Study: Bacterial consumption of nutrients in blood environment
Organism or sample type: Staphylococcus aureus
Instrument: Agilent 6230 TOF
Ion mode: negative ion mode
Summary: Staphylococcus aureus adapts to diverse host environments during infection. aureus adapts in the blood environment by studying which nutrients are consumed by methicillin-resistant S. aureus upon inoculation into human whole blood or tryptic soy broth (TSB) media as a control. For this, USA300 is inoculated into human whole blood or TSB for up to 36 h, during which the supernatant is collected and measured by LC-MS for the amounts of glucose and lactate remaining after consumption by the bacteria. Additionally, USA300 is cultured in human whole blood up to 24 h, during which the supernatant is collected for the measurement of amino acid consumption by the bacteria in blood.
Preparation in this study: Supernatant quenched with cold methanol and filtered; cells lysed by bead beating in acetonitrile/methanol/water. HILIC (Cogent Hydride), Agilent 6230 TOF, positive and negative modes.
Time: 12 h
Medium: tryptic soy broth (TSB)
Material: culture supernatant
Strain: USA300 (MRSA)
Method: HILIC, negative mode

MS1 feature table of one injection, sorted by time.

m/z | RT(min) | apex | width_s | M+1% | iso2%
148.949 | 11.54 | 6.8e3 | 5 | - | -
263.073 | 11.54 | 6.6e3 | 4 | - | -
732.398 | 11.54 | 6.4e3 | 5 | - | -
987.499 | 11.54 | 6.4e3 | 8 | - | -
380.142 | 11.56 | 4.5e4 | 5 | - | -
280.142 | 11.56 | 4.4e4 | 7 | - | -
340.160 | 11.56 | 3.4e4 | 6 | 19 | -
571.299 | 11.56 | 2.1e4 | 5 | - | -
312.154 | 11.56 | 1.9e4 | 4 | - | -
327.066 | 11.56 | 1.8e4 | 6 | 27 | -
282.138 | 11.56 | 1.7e4 | 4 | - | -
504.245 | 11.56 | 1.5e4 | 6 | - | -
631.355 | 11.56 | 1.2e4 | 6 | - | -
578.282 | 11.56 | 1.2e4 | 4 | - | -
582.356 | 11.56 | 8.9e3 | 13 | - | -
572.321 | 11.56 | 8.9e3 | 8 | - | -
767.445 | 11.56 | 7.6e3 | 4 | - | -
785.407 | 11.56 | 7.1e3 | 4 | - | -
685.293 | 11.56 | 7.1e3 | 4 | - | -
534.287 | 11.56 | 6.1e3 | 6 | - | -
710.400 | 11.56 | 5.6e3 | 5 | - | -
432.185 | 11.58 | 4.4e4 | 9 | - | -
400.176 | 11.58 | 3.5e4 | 9 | 22 | 42
459.276 | 11.58 | 2.9e4 | 5 | - | -
416.249 | 11.58 | 1.8e4 | 11 | 29 | -
374.069 | 11.58 | 1.3e4 | 24 | - | -
678.372 | 11.58 | 1.2e4 | 4 | - | -
729.402 | 11.58 | 1.2e4 | 7 | 60 | -
215.137 | 11.58 | 9.1e3 | 5 | - | -
481.191 | 11.58 | 8.4e3 | 6 | - | -
389.036 | 11.58 | 6.8e3 | 4 | - | -
751.385 | 11.58 | 6.3e3 | 4 | - | -
476.244 | 11.58 | 6.2e3 | 6 | - | -
174.955 | 11.59 | 3.7e4 | 9 | - | -
642.293 | 11.59 | 3.6e4 | 12 | 36 | -
426.269 | 11.59 | 2.6e4 | 7 | - | -
624.281 | 11.59 | 2.5e4 | 6 | - | -
532.286 | 11.59 | 2.5e4 | 5 | - | -
810.453 | 11.59 | 2.1e4 | 9 | 50 | 23
602.301 | 11.59 | 2.0e4 | 6 | 35 | -
275.055 | 11.59 | 2.0e4 | 8 | - | -
658.361 | 11.59 | 1.6e4 | 12 | 56 | -
343.043 | 11.59 | 1.3e4 | 10 | - | -
442.262 | 11.59 | 1.2e4 | 8 | - | -
449.176 | 11.59 | 1.1e4 | 7 | - | -
486.238 | 11.59 | 1.1e4 | 4 | - | -
665.339 | 11.59 | 8.7e3 | 4 | - | -
375.064 | 11.59 | 7.8e3 | 23 | - | -
643.370 | 11.59 | 7.6e3 | 7 | - | -
937.523 | 11.59 | 7.4e3 | 4 | - | -
424.153 | 11.59 | 6.8e3 | 6 | - | -
467.171 | 11.59 | 5.9e3 | 4 | - | -
697.416 | 11.59 | 5.7e3 | 8 | - | -
310.150 | 11.61 | 4.3e4 | 6 | 19 | -
367.175 | 11.61 | 3.8e4 | 8 | - | -
614.333 | 11.61 | 3.4e4 | 8 | - | -
230.075 | 11.61 | 2.9e4 | 8 | - | -
84.009 | 11.61 | 1.8e4 | 26 | - | -
355.231 | 11.61 | 1.5e4 | 9 | - | -
628.349 | 11.61 | 1.3e4 | 12 | 49 | 37
615.327 | 11.61 | 1.3e4 | 14 | - | -
662.303 | 11.61 | 1.1e4 | 6 | - | -
242.942 | 11.61 | 1.1e4 | 8 | - | -
277.186 | 11.61 | 1.0e4 | 10 | - | -
605.256 | 11.61 | 9.3e3 | 5 | - | -
616.320 | 11.61 | 9.3e3 | 6 | - | -
357.141 | 11.61 | 9.2e3 | 14 | - | -
715.375 | 11.61 | 6.7e3 | 9 | - | -
523.265 | 11.63 | 3.7e4 | 8 | 29 | 37
213.084 | 11.63 | 2.9e4 | 10 | - | -
203.055 | 11.63 | 2.5e4 | 9 | - | -
753.434 | 11.63 | 1.6e4 | 7 | 49 | -
661.285 | 11.63 | 1.6e4 | 7 | - | -
205.054 | 11.63 | 9.1e3 | 9 | - | -
441.198 | 11.63 | 8.5e3 | 11 | - | -
647.310 | 11.63 | 8.1e3 | 15 | - | -
601.283 | 11.63 | 8.1e3 | 9 | - | -
505.280 | 11.63 | 7.4e3 | 11 | - | -
499.172 | 11.63 | 7.0e3 | 7 | - | -
323.076 | 11.63 | 5.7e3 | 7 | - | -
648.327 | 11.63 | 5.6e3 | 8 | - | -
398.190 | 11.63 | 5.2e3 | 5 | - | -
584.283 | 11.63 | 5.1e3 | 5 | - | -
322.068 | 11.64 | 4.4e4 | 15 | - | -
497.172 | 11.64 | 4.0e4 | 14 | - | -
421.223 | 11.64 | 3.6e4 | 6 | - | -
297.046 | 11.64 | 3.5e4 | 14 | 15 | -
372.224 | 11.64 | 2.9e4 | 12 | - | -
201.123 | 11.64 | 1.4e4 | 11 | - | -
129.975 | 11.64 | 1.2e4 | 13 | - | -
471.213 | 11.64 | 1.2e4 | 6 | - | -
120.038 | 11.64 | 1.1e4 | 15 | - | -
260.134 | 11.64 | 1.0e4 | 6 | - | -
491.266 | 11.64 | 8.9e3 | 8 | - | -
475.236 | 11.64 | 8.6e3 | 11 | - | -
456.277 | 11.64 | 8.3e3 | 7 | - | -
243.091 | 11.64 | 7.7e3 | 11 | - | -
121.943 | 11.64 | 6.6e3 | 10 | - | -
725.387 | 11.64 | 6.2e3 | 9 | - | -
136.986 | 11.64 | 5.8e3 | 8 | - | -
611.292 | 11.64 | 5.8e3 | 4 | - | -
541.300 | 11.64 | 5.5e3 | 10 | - | -
832.422 | 11.66 | 2.9e4 | 8 | 47 | 24
1158.093 | 11.66 | 2.3e4 | 31 | - | -
521.283 | 11.66 | 2.3e4 | 11 | - | -
507.266 | 11.66 | 2.2e4 | 7 | - | -
415.181 | 11.66 | 1.7e4 | 14 | - | -
477.253 | 11.66 | 1.3e4 | 14 | - | -
474.242 | 11.66 | 1.0e4 | 9 | - | -
634.336 | 11.66 | 9.3e3 | 5 | - | -
539.276 | 11.66 | 9.2e3 | 9 | - | -
636.406 | 11.66 | 8.9e3 | 16 | - | -
566.291 | 11.66 | 8.3e3 | 8 | - | -
518.278 | 11.66 | 7.2e3 | 4 | - | -
565.240 | 11.66 | 6.3e3 | 5 | - | -
497.303 | 11.66 | 5.9e3 | 13 | - | -
694.325 | 11.66 | 5.6e3 | 7 | - | -
700.331 | 11.66 | 5.2e3 | 12 | - | -
337.163 | 11.68 | 3.7e4 | 12 | - | -
386.239 | 11.68 | 2.4e4 | 11 | - | -
517.283 | 11.68 | 2.1e4 | 10 | - | -
402.231 | 11.68 | 1.8e4 | 13 | 28 | -
683.404 | 11.68 | 1.6e4 | 10 | 38 | -
522.273 | 11.68 | 1.4e4 | 11 | - | -
486.250 | 11.68 | 1.2e4 | 4 | - | -
245.023 | 11.68 | 1.1e4 | 15 | - | -
492.256 | 11.68 | 1.1e4 | 14 | - | -
468.222 | 11.68 | 8.8e3 | 15 | - | -
618.329 | 11.68 | 8.3e3 | 11 | - | -
596.373 | 11.68 | 7.0e3 | 11 | - | -
192.035 | 11.68 | 7.0e3 | 17 | - | -
316.947 | 11.68 | 6.6e3 | 11 | - | -
516.247 | 11.68 | 6.5e3 | 6 | - | -
543.296 | 11.69 | 3.7e4 | 9 | 39 | -
546.262 | 11.69 | 2.9e4 | 15 | - | -
422.216 | 11.69 | 2.5e4 | 10 | - | -
293.137 | 11.69 | 1.9e4 | 13 | - | -
312.130 | 11.69 | 1.9e4 | 10 | - | -
375.138 | 11.69 | 1.9e4 | 14 | - | -
190.037 | 11.69 | 1.7e4 | 15 | - | -
438.209 | 11.69 | 1.7e4 | 18 | - | -
575.294 | 11.69 | 1.4e4 | 8 | - | -
586.353 | 11.69 | 1.4e4 | 8 | - | -
365.109 | 11.69 | 1.3e4 | 19 | - | -
554.300 | 11.69 | 1.3e4 | 4 | - | -
473.267 | 11.69 | 1.2e4 | 15 | - | -
296.134 | 11.69 | 1.2e4 | 5 | - | -
496.248 | 11.69 | 1.1e4 | 9 | - | -
598.352 | 11.69 | 1.0e4 | 13 | - | -
410.195 | 11.69 | 9.1e3 | 16 | - | -
535.248 | 11.69 | 9.0e3 | 15 | - | -
655.364 | 11.69 | 8.7e3 | 20 | - | -
443.262 | 11.69 | 8.6e3 | 14 | - | -
459.244 | 11.69 | 8.2e3 | 13 | - | -
440.209 | 11.69 | 8.1e3 | 16 | - | -
630.330 | 11.69 | 7.3e3 | 8 | - | -
351.085 | 11.69 | 7.2e3 | 18 | - | -
456.271 | 11.69 | 7.1e3 | 7 | - | -
218.961 | 11.69 | 6.6e3 | 17 | - | -
606.291 | 11.69 | 6.0e3 | 13 | - | -
278.964 | 11.69 | 5.9e3 | 18 | - | -
536.264 | 11.69 | 5.7e3 | 9 | - | -
247.056 | 11.69 | 5.1e3 | 12 | - | -
1134.651 | 11.71 | 1.9e4 | 19 | 63 | 25
348.109 | 11.71 | 1.7e4 | 8 | - | -
457.277 | 11.71 | 1.3e4 | 13 | - | -
508.257 | 11.71 | 1.2e4 | 10 | - | -
704.310 | 11.71 | 1.2e4 | 17 | - | -
1156.633 | 11.71 | 9.8e3 | 11 | 72 | -
409.193 | 11.71 | 8.5e3 | 4 | - | -
279.068 | 11.71 | 7.5e3 | 19 | - | -
567.235 | 11.71 | 7.2e3 | 17 | - | -
552.277 | 11.71 | 7.0e3 | 16 | - | -
350.104 | 11.71 | 6.3e3 | 19 | - | -
145.049 | 11.71 | 5.3e3 | 15 | - | -
217.056 | 11.71 | 5.1e3 | 11 | - | -
417.165 | 11.73 | 2.2e4 | 8 | - | -
808.398 | 11.73 | 1.7e4 | 10 | 53 | -
314.132 | 11.73 | 1.6e4 | 9 | - | -
382.185 | 11.73 | 1.6e4 | 8 | - | -
506.227 | 11.73 | 1.2e4 | 8 | - | -
304.101 | 11.73 | 1.2e4 | 7 | - | -
509.244 | 11.73 | 1.1e4 | 17 | 38 | -
419.163 | 11.73 | 9.9e3 | 7 | - | -
1159.096 | 11.73 | 8.9e3 | 29 | - | -
356.157 | 11.73 | 8.8e3 | 14 | - | -
341.217 | 11.73 | 8.7e3 | 8 | - | -
362.133 | 11.73 | 8.2e3 | 12 | - | -
329.116 | 11.73 | 6.4e3 | 6 | - | -
135.028 | 11.73 | 6.1e3 | 225 | - | -
238.931 | 11.73 | 5.9e3 | 16 | - | -
439.202 | 11.73 | 5.6e3 | 12 | - | -
787.433 | 11.73 | 5.3e3 | 4 | - | -
306.918 | 11.73 | 5.1e3 | 10 | - | -
261.075 | 11.74 | 3.9e4 | 11 | 16 | 36
382.120 | 11.74 | 3.4e4 | 9 | - | -
339.091 | 11.74 | 3.1e4 | 16 | 21 | -
463.285 | 11.74 | 2.6e4 | 6 | 26 | -
298.150 | 11.74 | 2.5e4 | 8 | - | -
361.147 | 11.74 | 1.8e4 | 7 | - | -
654.364 | 11.74 | 1.7e4 | 21 | - | -
326.146 | 11.74 | 1.7e4 | 14 | - | -
463.202 | 11.74 | 1.5e4 | 8 | - | -
650.352 | 11.74 | 1.3e4 | 8 | - | -
388.216 | 11.74 | 1.0e4 | 7 | - | -
301.114 | 11.74 | 8.1e3 | 5 | - | -
616.307 | 11.74 | 7.3e3 | 6 | - | -
358.203 | 11.74 | 7.1e3 | 6 | - | -
403.155 | 11.74 | 6.2e3 | 5 | - | -
380.156 | 11.74 | 6.1e3 | 8 | - | -
648.336 | 11.74 | 5.6e3 | 13 | - | -
520.213 | 11.74 | 5.1e3 | 7 | - | -
454.231 | 11.76 | 2.6e4 | 9 | - | -
408.201 | 11.76 | 2.5e4 | 20 | - | -
448.232 | 11.76 | 1.7e4 | 11 | - | -
279.129 | 11.76 | 1.1e4 | 5 | - | -
476.222 | 11.76 | 8.8e3 | 6 | - | -
479.273 | 11.76 | 8.2e3 | 5 | - | -
274.093 | 11.76 | 6.9e3 | 6 | - | -
398.248 | 11.76 | 6.6e3 | 6 | - | -
315.137 | 11.76 | 6.4e3 | 7 | - | -
801.367 | 11.76 | 6.2e3 | 13 | - | -
251.096 | 11.76 | 5.9e3 | 8 | - | -
610.309 | 11.76 | 5.2e3 | 13 | - | -
352.109 | 11.78 | 3.0e4 | 8 | - | -
367.156 | 11.78 | 2.4e4 | 8 | - | -
112.039 | 11.78 | 2.3e4 | 22 | - | -
277.070 | 11.78 | 1.8e4 | 18 | - | -
490.244 | 11.78 | 1.7e4 | 8 | - | -
433.276 | 11.78 | 1.4e4 | 5 | - | -
600.320 | 11.78 | 1.4e4 | 9 | - | -
588.331 | 11.78 | 1.1e4 | 11 | - | -
317.179 | 11.78 | 9.3e3 | 13 | - | -
666.292 | 11.78 | 8.3e3 | 8 | - | -
589.322 | 11.78 | 7.2e3 | 11 | - | -
355.151 | 11.78 | 6.8e3 | 12 | - | -
111.868 | 11.78 | 6.7e3 | 12 | - | -
248.040 | 11.78 | 6.3e3 | 31 | - | -
1037.998 | 11.78 | 6.0e3 | 29 | - | -
580.203 | 11.79 | 3.4e4 | 10 | - | -
855.493 | 11.79 | 3.3e4 | 10 | 48 | 17
470.225 | 11.79 | 2.4e4 | 10 | 29 | -
502.190 | 11.79 | 2.0e4 | 16 | - | -
210.966 | 11.79 | 1.8e4 | 61 | - | -
290.117 | 11.79 | 1.8e4 | 8 | - | -
353.158 | 11.79 | 1.8e4 | 12 | - | -
394.185 | 11.79 | 1.4e4 | 13 | - | -
504.191 | 11.79 | 9.7e3 | 13 | - | -
581.214 | 11.79 | 9.5e3 | 7 | 42 | -
513.301 | 11.79 | 9.5e3 | 14 | - | -
342.140 | 11.79 | 9.3e3 | 15 | - | -
691.377 | 11.79 | 8.3e3 | 7 | - | -
498.219 | 11.79 | 7.2e3 | 6 | - | -
350.180 | 11.79 | 6.7e3 | 12 | - | -
377.192 | 11.79 | 6.4e3 | 13 | - | -
529.210 | 11.79 | 6.2e3 | 10 | - | -
300.115 | 11.79 | 6.1e3 | 4 | - | -
437.181 | 11.79 | 5.8e3 | 7 | - | -
346.123 | 11.81 | 3.9e4 | 10 | - | -
682.326 | 11.81 | 3.7e4 | 13 | 39 | 19
268.053 | 11.81 | 2.1e4 | 18 | - | -
512.217 | 11.81 | 1.8e4 | 12 | 32 | 23
295.117 | 11.81 | 8.2e3 | 5 | - | -
570.178 | 11.81 | 5.9e3 | 11 | - | -
911.445 | 11.81 | 5.8e3 | 6 | - | -
437.191 | 11.81 | 5.5e3 | 14 | - | -
889.463 | 11.83 | 1.1e4 | 6 | 53 | 29
323.147 | 11.83 | 1.1e4 | 13 | - | -
752.384 | 11.83 | 8.7e3 | 10 | - | -
542.210 | 11.83 | 7.6e3 | 9 | - | -
386.159 | 11.83 | 5.5e3 | 7 | - | -
423.149 | 11.83 | 5.4e3 | 11 | - | -
370.088 | 11.84 | 3.0e4 | 7 | 19 | -
370.144 | 11.84 | 2.0e4 | 17 | - | -
749.296 | 11.84 | 1.5e4 | 11 | 40 | -
701.331 | 11.84 | 1.2e4 | 6 | - | -
438.075 | 11.84 | 9.0e3 | 8 | - | -
293.079 | 11.84 | 8.6e3 | 15 | - | -
716.323 | 11.84 | 7.8e3 | 8 | - | -
1064.485 | 11.84 | 7.8e3 | 12 | - | -
771.281 | 11.84 | 7.5e3 | 8 | 52 | -
428.048 | 11.84 | 6.3e3 | 7 | - | -
413.175 | 11.84 | 6.0e3 | 7 | - | -
753.375 | 11.84 | 5.8e3 | 6 | - | -
531.260 | 11.86 | 1.9e4 | 10 | 37 | -
294.068 | 11.86 | 1.9e4 | 8 | - | -
383.165 | 11.86 | 1.5e4 | 11 | - | -
360.059 | 11.86 | 1.4e4 | 8 | - | -
494.196 | 11.86 | 1.4e4 | 7 | - | -
1042.504 | 11.86 | 1.3e4 | 10 | 52 | -
355.086 | 11.86 | 1.2e4 | 17 | 25 | -
354.063 | 11.86 | 9.4e3 | 8 | - | -
464.203 | 11.86 | 7.8e3 | 16 | - | -
378.186 | 11.86 | 6.7e3 | 28 | - | -
850.344 | 11.86 | 6.1e3 | 8 | - | -
339.137 | 11.88 | 1.6e4 | 8 | - | -
424.199 | 11.88 | 1.4e4 | 14 | - | -
616.296 | 11.88 | 6.6e3 | 9 | - | -
426.186 | 11.88 | 5.6e3 | 7 | - | -
316.111 | 11.89 | 1.4e4 | 12 | - | -
240.093 | 11.89 | 1.0e4 | 24 | - | -
399.166 | 11.89 | 6.9e3 | 11 | - | -
506.205 | 11.89 | 5.7e3 | 6 | - | -
428.226 | 11.89 | 5.3e3 | 12 | - | -
144.922 | 11.91 | 4.1e4 | 44 | 15 | -
134.890 | 11.91 | 3.1e4 | 13 | - | -
202.118 | 11.91 | 1.8e4 | 14 | - | -
136.886 | 11.91 | 1.1e4 | 9 | - | -
629.258 | 11.91 | 6.3e3 | 14 | - | -
306.081 | 11.91 | 6.1e3 | 7 | - | -
351.079 | 11.91 | 5.9e3 | 37 | - | -
369.151 | 11.93 | 1.0e4 | 6 | - | -
407.172 | 11.93 | 6.9e3 | 5 | - | -
325.075 | 11.93 | 5.6e3 | 10 | - | -
318.097 | 11.94 | 4.5e4 | 8 | 17 | 36
237.984 | 11.94 | 3.4e4 | 45 | - | -
136.862 | 11.94 | 1.4e4 | 11 | - | -
396.113 | 11.94 | 1.0e4 | 10 | - | -
520.219 | 11.94 | 1.0e4 | 9 | - | -
175.827 | 11.94 | 6.7e3 | 8 | - | -
913.459 | 11.94 | 6.2e3 | 6 | - | -
747.319 | 11.94 | 5.5e3 | 8 | - | -
176.825 | 11.96 | 3.7e4 | 11 | - | -
211.082 | 11.96 | 1.0e4 | 16 | - | -
248.849 | 11.96 | 8.0e3 | 13 | - | -
250.847 | 11.96 | 6.7e3 | 8 | - | -
246.852 | 11.96 | 6.6e3 | 10 | - | -
182.859 | 11.98 | 1.1e4 | 13 | - | -
677.276 | 11.98 | 5.8e3 | 6 | - | -
180.861 | 11.99 | 1.6e4 | 13 | - | -
178.861 | 11.99 | 1.5e4 | 14 | - | -
148.949 | 11.99 | 7.0e3 | 12 | - | -
184.857 | 11.99 | 5.5e3 | 11 | - | -
778.482 | 12.01 | 1.1e4 | 14 | 44 | -
180.895 | 12.03 | 7.9e3 | 13 | - | -
232.922 | 12.03 | 5.6e3 | 7 | - | -
760.398 | 12.04 | 2.1e4 | 14 | - | -
164.932 | 12.04 | 1.7e4 | 9 | - | -
136.867 | 12.04 | 1.6e4 | 11 | - | -
242.942 | 12.04 | 9.8e3 | 15 | - | -
126.880 | 12.04 | 8.2e3 | 14 | - | -
242.149 | 12.04 | 5.9e3 | 12 | - | -
278.127 | 12.04 | 5.5e3 | 17 | - | -
134.868 | 12.06 | 3.7e4 | 5 | - | -
174.955 | 12.06 | 3.4e4 | 13 | - | -
187.860 | 12.08 | 6.6e3 | 35 | - | -
868.417 | 12.08 | 6.2e3 | 12 | - | -
402.198 | 12.09 | 3.1e4 | 16 | 25 | -
238.857 | 12.09 | 1.5e4 | 34 | - | -
551.280 | 12.09 | 9.4e3 | 15 | - | -
240.855 | 12.09 | 9.1e3 | 35 | - | -
166.924 | 12.09 | 6.0e3 | 21 | - | -
597.280 | 12.09 | 5.8e3 | 14 | - | -
519.269 | 12.11 | 1.7e4 | 15 | 33 | 45
541.252 | 12.11 | 1.1e4 | 16 | 35 | 40
647.336 | 12.11 | 9.0e3 | 9 | 42 | -
520.200 | 12.11 | 6.4e3 | 13 | - | -
619.271 | 12.11 | 5.6e3 | 12 | - | -
384.224 | 12.13 | 4.5e4 | 12 | 21 | -
800.430 | 12.13 | 2.1e4 | 13 | 52 | 15
498.216 | 12.13 | 1.2e4 | 15 | 32 | -
858.388 | 12.13 | 1.2e4 | 12 | 47 | 41
836.413 | 12.13 | 1.1e4 | 14 | 43 | 46
761.406 | 12.13 | 1.0e4 | 15 | 37 | -
442.183 | 12.13 | 8.6e3 | 14 | - | -
1037.990 | 12.13 | 6.7e3 | 8 | - | -
452.212 | 12.13 | 6.6e3 | 14 | - | -
420.201 | 12.14 | 3.0e4 | 14 | - | -
995.494 | 12.14 | 1.8e4 | 11 | 56 | 25
581.277 | 12.14 | 1.2e4 | 16 | 35 | -
422.198 | 12.14 | 1.0e4 | 15 | - | -
748.313 | 12.14 | 9.7e3 | 6 | 42 | -
606.281 | 12.14 | 7.6e3 | 27 | 47 | -
178.857 | 12.14 | 6.3e3 | 19 | - | -
523.324 | 12.18 | 4.3e4 | 12 | 30 | 7
559.299 | 12.18 | 1.9e4 | 14 | 39 | 44
259.140 | 12.18 | 8.9e3 | 11 | - | -
637.315 | 12.18 | 7.1e3 | 12 | 45 | -
591.309 | 12.18 | 7.1e3 | 14 | 48 | -
339.144 | 12.18 | 6.4e3 | 13 | - | -
849.359 | 12.18 | 6.1e3 | 8 | - | -
721.386 | 12.18 | 5.9e3 | 15 | - | -
295.111 | 12.19 | 1.4e4 | 13 | - | -
287.090 | 12.19 | 7.4e3 | 15 | - | -
445.235 | 12.19 | 5.3e3 | 14 | - | -
349.163 | 12.21 | 9.1e3 | 15 | - | -
502.225 | 12.21 | 6.7e3 | 10 | - | -
360.188 | 12.23 | 2.4e4 | 9 | 19 | -
365.108 | 12.23 | 8.6e3 | 16 | - | -
537.264 | 12.23 | 8.3e3 | 14 | 37 | -
707.374 | 12.23 | 6.5e3 | 12 | 46 | -
491.237 | 12.23 | 6.2e3 | 15 | 47 | -
396.164 | 12.24 | 2.3e4 | 10 | 20 | 43
251.113 | 12.24 | 1.9e4 | 13 | 16 | -
273.156 | 12.24 | 1.2e4 | 9 | - | -
421.201 | 12.24 | 7.8e3 | 15 | - | -
583.272 | 12.24 | 7.7e3 | 17 | - | -
598.285 | 12.24 | 6.0e3 | 10 | - | -
297.111 | 12.24 | 5.6e3 | 12 | - | -
567.246 | 12.24 | 5.3e3 | 17 | - | -
